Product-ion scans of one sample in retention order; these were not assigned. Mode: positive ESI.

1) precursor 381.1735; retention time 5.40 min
381.1738 100
171.1170 27
143.0856 19
119.0857 17
173.0963 15
345.1707 15
157.1015 15
299.1649 14
105.0700 14
321.1535 13
75.0266 13
327.1598 13
364.1818 13
145.1013 13
185.1326 13
133.1013 12
363.1820 12
175.1120 12

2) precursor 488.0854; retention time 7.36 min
488.0859 100
152.1436 9
247.0526 8
110.0966 6
135.0807 6
119.0858 5
470.3302 5
93.0701 5
95.0857 5
107.0859 4
109.0649 4
109.1014 4
95.0491 4
149.0966 4
121.1015 4
151.0756 4
426.2853 4
123.0804 3

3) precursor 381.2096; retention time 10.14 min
145.0434 100
133.1012 100
95.0855 72
93.0701 71
95.0492 71
129.0479 70
105.0702 66
109.1014 65
177.0919 63
119.0855 62
121.1014 62
145.1013 59
107.0854 58
363.1951 53
81.0701 52
131.0857 52
135.0805 50
91.0541 49

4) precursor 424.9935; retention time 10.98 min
424.9940 100
81.0698 10
125.0965 7
133.1011 7
89.9675 5

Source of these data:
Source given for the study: Ocean Environmental Samples
MS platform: Q Exactive
Method: Q Exactive LC-MS
Data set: 220420 PlumesBlooms EnvMetabOrbi
Keywords: Ocean
